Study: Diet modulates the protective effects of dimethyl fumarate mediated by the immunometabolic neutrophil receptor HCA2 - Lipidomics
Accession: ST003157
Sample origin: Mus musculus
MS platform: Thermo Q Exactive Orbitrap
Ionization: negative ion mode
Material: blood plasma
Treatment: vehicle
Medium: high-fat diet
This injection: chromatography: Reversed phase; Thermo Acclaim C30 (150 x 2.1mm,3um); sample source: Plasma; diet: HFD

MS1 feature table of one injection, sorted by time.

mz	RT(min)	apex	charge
469.782	0.34	1.0e5	-
483.798	0.34	9.9e4	-
497.814	0.34	4.4e4	-
1265.690	1.19	7.5e5	-
1475.792	1.21	5.7e5	1
1519.818	1.21	5.0e5	1
510.879	1.21	4.8e5	-
1607.870	1.21	4.4e5	1
1651.897	1.21	3.2e5	-
1695.920	1.21	2.6e5	-
1577.773	1.21	2.2e5	-
1666.828	1.21	2.1e5	-
1709.850	1.21	2.0e5	-
1739.944	1.21	1.8e5	-
1455.725	1.21	1.6e5	-
540.749	1.23	5.5e5	-
500.850	1.23	5.4e5	-
1387.741	1.23	5.2e5	1
482.790	1.23	5.0e5	-
548.781	1.23	4.8e5	-
492.819	1.23	4.8e5	-
1563.844	1.23	4.6e5	1
568.837	1.23	4.5e5	-
1343.716	1.23	4.5e5	1
1432.769	1.23	4.2e5	1
560.806	1.23	4.2e5	-
508.793	1.23	4.1e5	-
480.793	1.23	3.8e5	-
506.796	1.23	3.5e5	-
516.825	1.23	3.4e5	-
474.758	1.23	3.2e5	-
1255.663	1.23	2.9e5	1
1489.722	1.23	2.7e5	-
496.767	1.23	2.6e5	-
1533.750	1.23	2.4e5	-
552.773	1.23	2.4e5	-
1447.697	1.23	2.2e5	-
1579.777	1.23	2.2e5	-
460.736	1.23	1.9e5	-
442.892	1.23	1.5e5	-
792.425	1.26	8.2e5	-
546.695	1.26	6.8e5	-
268.800	1.26	6.1e5	-
472.762	1.26	5.9e5	-
548.692	1.26	5.4e5	-
530.721	1.26	5.4e5	-
566.751	1.26	5.2e5	-
478.707	1.26	5.0e5	-
614.682	1.26	5.0e5	-
556.723	1.26	5.0e5	-
606.650	1.26	4.8e5	-
574.784	1.26	4.7e5	-
454.702	1.26	4.6e5	-
498.764	1.26	4.6e5	-
536.666	1.26	4.3e5	-
596.621	1.26	4.3e5	-
522.688	1.26	4.1e5	-
468.678	1.26	4.1e5	-
462.733	1.26	4.0e5	-
598.707	1.26	4.0e5	-
510.663	1.26	4.0e5	-
570.618	1.26	3.9e5	-
512.660	1.26	3.9e5	-
616.679	1.26	3.9e5	-
554.726	1.26	3.8e5	-
564.755	1.26	3.7e5	-
480.704	1.26	3.7e5	-
470.765	1.26	3.7e5	-
498.637	1.26	3.7e5	-
464.730	1.26	3.7e5	-
604.653	1.26	3.6e5	-
490.733	1.26	3.6e5	-
532.717	1.26	3.5e5	-
528.723	1.26	3.4e5	-
538.752	1.26	3.3e5	-
520.691	1.26	3.2e5	-
590.676	1.26	3.1e5	-
544.697	1.26	2.9e5	-
1211.637	1.26	2.7e5	-
486.739	1.26	2.5e5	-
1653.900	1.26	2.5e5	-
594.624	1.26	2.4e5	-
578.649	1.26	2.3e5	-
359.118	1.26	2.3e5	-
622.714	1.26	1.9e5	-
572.697	1.26	1.9e5	-
288.857	1.26	1.9e5	-
1167.611	1.26	1.8e5	-
582.726	1.26	1.6e5	-
293.048	1.26	1.5e5	-
286.860	1.26	1.4e5	-
328.082	1.26	1.0e5	-
574.567	1.29	8.2e5	-
504.629	1.29	8.1e5	-
558.593	1.29	8.0e5	-
564.585	1.29	7.7e5	-
446.670	1.29	7.5e5	-
806.402	1.29	7.2e5	-
516.608	1.29	7.2e5	-
458.650	1.29	7.2e5	-
462.644	1.29	6.9e5	-
590.541	1.29	6.4e5	-
634.523	1.29	6.4e5	-
846.338	1.29	6.3e5	-
594.535	1.29	6.3e5	-
844.341	1.29	5.9e5	-
822.376	1.29	5.7e5	-
488.736	1.29	5.5e5	-
694.479	1.29	5.5e5	-
536.577	1.29	5.0e5	-
476.621	1.29	5.0e5	-
636.520	1.29	4.9e5	-
532.582	1.29	4.9e5	-
534.579	1.29	4.7e5	-
528.635	1.29	4.5e5	-
652.494	1.29	4.4e5	-
474.624	1.29	4.1e5	-
638.517	1.29	4.0e5	-
452.704	1.29	4.0e5	-
270.797	1.29	3.8e5	-
522.599	1.29	3.8e5	-
708.456	1.29	3.8e5	-
588.591	1.29	3.8e5	-
478.618	1.29	3.8e5	-
538.663	1.29	3.6e5	-
440.679	1.29	3.6e5	-
618.548	1.29	3.5e5	-
266.803	1.29	3.5e5	-
470.676	1.29	3.4e5	-
596.533	1.29	3.3e5	-
456.653	1.29	2.9e5	-
1621.799	1.29	2.8e5	1
326.758	1.29	2.8e5	-
472.673	1.29	2.6e5	-
464.641	1.29	2.6e5	-
397.092	1.29	2.4e5	-
448.667	1.29	2.4e5	-
616.551	1.29	2.3e5	-
276.831	1.29	1.8e5	-
1431.767	1.33	6.1e5	-
1299.688	1.33	4.0e5	1
256.109	1.33	2.9e5	-
1123.586	1.33	1.0e5	-
572.242	1.37	2.6e5	3
453.225	1.37	9.9e4	-
398.100	1.42	3.1e5	-
1661.931	1.42	2.6e5	-
300.005	1.42	2.1e5	-
281.139	1.42	2.0e5	-
393.254	1.42	1.7e5	-
352.997	1.42	1.7e5	-
512.268	1.42	1.7e5	-
1177.643	1.42	1.6e5	-
428.111	1.42	1.6e5	-
496.274	1.42	1.3e5	-
342.174	1.42	1.3e5	-
366.985	1.42	1.1e5	-
614.028	1.42	5.7e4	-
351.021	1.42	5.2e4	-
361.202	1.46	3.9e5	-
313.065	1.46	3.9e5	-
351.012	1.46	3.5e5	-
335.047	1.46	1.8e5	-
313.119	1.46	1.2e5	-
299.186	1.46	4.9e4	-
439.247	1.50	7.5e5	1
449.276	1.50	4.9e5	1
283.155	1.50	3.6e5	1
363.218	1.50	2.6e5	-
347.003	1.50	2.5e5	-
779.365	1.50	2.0e5	-
359.189	1.50	1.7e5	-
403.270	1.50	1.4e5	1
631.241	1.50	6.9e4	-
345.999	1.50	6.9e4	-
298.165	1.50	4.7e4	-
507.333	1.50	4.2e4	-
315.127	1.55	4.2e5	-
331.191	1.55	3.6e5	-
556.326	1.55	3.0e5	-
295.109	1.55	9.9e4	-
405.228	1.55	9.1e4	-
348.998	1.55	9.0e4	-
483.152	1.55	7.2e4	-
353.010	1.55	6.1e4	-
505.317	1.55	5.7e4	-
476.183	1.55	5.5e4	-
331.122	1.55	5.3e4	-
327.218	1.55	4.0e4	-
427.169	1.58	4.3e5	1
497.167	1.58	4.0e5	1
453.286	1.58	1.4e5	-
580.326	1.58	1.0e5	-
496.305	1.58	9.2e4	-
711.146	1.58	8.9e4	-
373.003	1.58	7.8e4	-
333.207	1.58	7.6e4	-
401.254	1.58	5.9e4	-
327.135	1.58	4.8e4	-
747.008	1.58	4.8e4	-
